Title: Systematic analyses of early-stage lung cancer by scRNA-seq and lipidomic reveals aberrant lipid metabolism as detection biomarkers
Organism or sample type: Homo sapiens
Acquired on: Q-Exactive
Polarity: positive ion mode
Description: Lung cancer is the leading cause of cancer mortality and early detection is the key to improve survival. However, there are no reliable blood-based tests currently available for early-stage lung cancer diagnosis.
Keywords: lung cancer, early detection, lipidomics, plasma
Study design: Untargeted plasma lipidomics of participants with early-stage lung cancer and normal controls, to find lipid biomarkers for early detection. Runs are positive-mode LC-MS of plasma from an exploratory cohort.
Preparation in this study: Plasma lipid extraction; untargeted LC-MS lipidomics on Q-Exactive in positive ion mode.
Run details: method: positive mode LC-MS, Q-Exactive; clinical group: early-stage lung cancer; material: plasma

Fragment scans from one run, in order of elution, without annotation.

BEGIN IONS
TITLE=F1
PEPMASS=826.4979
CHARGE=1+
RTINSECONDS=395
62.9826 35
86.0971 57
88.9981 329
91.9318 315
125.0008 37
184.0738 291
329.2424 999
330.2483 48
432.1884 315
450.2027 76
456.1912 54
476.2185 75
543.5106 37
826.4988 983
END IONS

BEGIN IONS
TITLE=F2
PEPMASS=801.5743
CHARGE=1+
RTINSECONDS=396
149.0124 31
323.2251 292
341.2365 999
342.2391 108
359.2471 341
360.2497 31
397.2629 88
415.2736 85
443.2679 412
444.2702 51
663.5242 38
755.5696 49
END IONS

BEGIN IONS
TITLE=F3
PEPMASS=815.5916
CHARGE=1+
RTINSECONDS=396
91.9334 41
184.0733 171
323.2253 223
341.2365 999
342.2405 80
359.2474 372
397.2633 63
415.2747 59
457.2839 454
458.2875 65
755.5742 49
END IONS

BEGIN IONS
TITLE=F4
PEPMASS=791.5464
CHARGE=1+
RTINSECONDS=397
86.0970 46
149.0123 32
184.0735 317
323.2250 264
341.2364 999
342.2400 89
359.2470 363
360.2505 41
397.2639 96
415.2728 139
433.2383 84
663.5244 70
681.5330 68
755.5726 103
756.5736 45
791.5469 62
END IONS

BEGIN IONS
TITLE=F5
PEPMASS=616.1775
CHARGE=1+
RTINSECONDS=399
61.9077 14
91.9330 16
199.0209 17
497.1459 16
498.1505 324
499.1548 42
557.1640 467
558.1673 64
616.1772 999
END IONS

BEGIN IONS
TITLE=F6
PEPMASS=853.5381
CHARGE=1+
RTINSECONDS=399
91.9315 105
131.0018 85
149.0125 114
184.0739 153
228.9686 289
246.9794 347
323.2261 88
341.2361 288
359.2460 148
495.2307 999
496.2346 127
853.5425 51
END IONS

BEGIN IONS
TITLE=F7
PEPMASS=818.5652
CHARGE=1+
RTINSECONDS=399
149.0123 30
184.0738 107
193.9973 34
323.2249 261
341.2366 999
342.2401 170
359.2475 389
360.2518 89
397.2622 34
460.2580 516
461.2643 35
END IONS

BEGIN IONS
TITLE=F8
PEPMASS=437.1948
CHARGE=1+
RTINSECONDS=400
56.9690 13
59.0610 15
65.0287 16
89.0604 16
91.8840 15
91.9297 41
131.9318 18
150.8740 14
168.1184 15
437.1927 999
END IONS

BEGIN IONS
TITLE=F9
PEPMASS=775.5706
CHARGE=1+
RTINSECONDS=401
91.9336 54
133.0345 70
150.9300 34
151.0011 298
169.0114 201
184.0740 124
343.2687 122
360.8406 36
361.2801 708
362.2842 40
399.2959 999
399.3485 40
400.2981 153
568.4277 42
622.4022 35
665.5589 246
739.5898 236
740.5875 59
END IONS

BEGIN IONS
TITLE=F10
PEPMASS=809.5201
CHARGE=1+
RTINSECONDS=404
60.0817 33
86.0971 137
91.9292 46
91.9342 34
104.1080 36
125.0000 40
166.9848 37
184.0735 999
184.9513 379
185.0777 69
284.8080 36
328.3659 31
341.3058 60
451.2146 38
708.4621 35
END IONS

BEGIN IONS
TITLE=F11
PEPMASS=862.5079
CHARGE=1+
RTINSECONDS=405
60.0816 32
86.0972 132
91.9335 47
125.0001 110
184.0736 999
862.5090 128
END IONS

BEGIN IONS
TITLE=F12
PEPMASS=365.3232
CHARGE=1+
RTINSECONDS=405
63.0424 10
81.0531 15
88.1122 17
91.0331 6
91.9283 22
91.9342 25
99.0635 120
124.0610 6
166.0544 6
291.2867 11
365.3242 999
END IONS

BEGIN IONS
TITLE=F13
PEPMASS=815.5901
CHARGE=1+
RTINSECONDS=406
91.9329 103
184.0734 225
323.2249 227
341.2367 999
342.2415 70
359.2471 363
360.2502 32
397.2646 68
415.2732 70
457.2839 737
458.2877 76
755.5742 77
END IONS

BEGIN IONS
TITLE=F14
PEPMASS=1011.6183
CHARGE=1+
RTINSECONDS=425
91.0183 63
91.9327 247
184.0736 228
219.1738 382
527.2185 66
600.5081 57
614.2381 65
1011.6160 999
END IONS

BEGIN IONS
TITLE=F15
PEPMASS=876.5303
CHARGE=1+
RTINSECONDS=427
86.0971 156
91.9310 56
125.0001 53
184.0735 999
798.3505 36
876.5220 110
END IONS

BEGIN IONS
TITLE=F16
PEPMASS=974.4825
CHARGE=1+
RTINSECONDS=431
83.1079 32
86.0974 206
91.9324 230
125.0003 84
137.9895 38
184.0736 999
184.9049 42
215.8279 42
974.4791 209
END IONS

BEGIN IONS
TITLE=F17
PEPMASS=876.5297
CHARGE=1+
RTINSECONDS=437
86.0968 173
184.0735 999
224.8726 31
876.5278 101
END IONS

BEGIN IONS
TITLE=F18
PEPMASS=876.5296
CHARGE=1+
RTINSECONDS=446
86.0972 185
91.9318 97
125.0003 105
184.0735 999
876.5305 106
END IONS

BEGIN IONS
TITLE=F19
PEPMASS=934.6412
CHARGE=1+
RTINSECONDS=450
83.0499 283
86.0973 194
107.0496 361
149.0597 214
163.1119 999
184.0736 806
203.1065 174
219.1745 600
259.1697 779
260.1728 392
415.1762 936
471.2385 395
527.3019 872
563.2264 233
583.3629 95
637.2989 203
693.3597 347
749.4260 398
END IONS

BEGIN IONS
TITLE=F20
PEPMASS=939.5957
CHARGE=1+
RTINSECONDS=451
86.0975 23
91.9311 50
135.9729 12
184.0738 195
196.1151 13
219.1743 147
292.9289 13
661.4119 22
939.5962 999
END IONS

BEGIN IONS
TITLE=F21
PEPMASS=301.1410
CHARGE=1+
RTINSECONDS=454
53.9467 8
55.9530 8
80.9482 12
89.0602 10
91.9299 29
102.0917 21
106.0655 22
164.9208 12
200.2384 12
281.6999 11
301.1416 999
END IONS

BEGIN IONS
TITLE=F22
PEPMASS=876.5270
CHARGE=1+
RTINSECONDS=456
86.0971 177
125.0001 106
184.0735 999
876.5295 108
END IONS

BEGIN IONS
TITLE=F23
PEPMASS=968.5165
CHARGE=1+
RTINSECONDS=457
70.9043 40
86.0972 300
91.9285 47
91.9338 68
92.8629 49
125.0006 70
174.0968 46
184.0733 999
500.0532 51
531.3007 55
END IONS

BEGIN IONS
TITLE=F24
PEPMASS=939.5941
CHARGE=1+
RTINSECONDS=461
86.0972 10
91.9316 7
184.0735 78
219.1746 172
220.1779 5
301.1794 7
631.4007 6
661.4054 34
721.7848 5
939.5961 999
END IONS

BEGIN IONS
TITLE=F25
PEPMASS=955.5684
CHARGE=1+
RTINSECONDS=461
86.0975 23
91.9287 90
91.9348 49
184.0732 198
690.2958 24
955.5698 999
END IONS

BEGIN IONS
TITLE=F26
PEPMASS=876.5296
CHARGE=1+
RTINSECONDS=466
86.0971 177
125.0002 107
184.0736 999
876.5304 128
END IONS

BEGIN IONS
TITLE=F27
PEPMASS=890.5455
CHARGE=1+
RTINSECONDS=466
86.0973 138
91.9297 294
91.9347 77
125.0005 122
154.1114 58
183.8546 57
184.0734 999
198.0898 67
232.0244 62
504.5968 84
END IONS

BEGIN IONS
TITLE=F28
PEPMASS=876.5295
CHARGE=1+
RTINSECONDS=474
86.0971 158
125.0000 102
184.0736 999
876.5269 125
END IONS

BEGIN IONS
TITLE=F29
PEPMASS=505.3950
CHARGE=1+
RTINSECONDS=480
59.0612 999
91.9289 125
91.9352 63
END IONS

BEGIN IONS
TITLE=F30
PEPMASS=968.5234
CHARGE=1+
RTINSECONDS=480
86.0969 171
91.9290 100
91.9349 92
104.1078 39
125.0005 137
184.0737 999
393.2994 33
440.2379 32
456.1226 39
712.7635 34
968.5100 61
END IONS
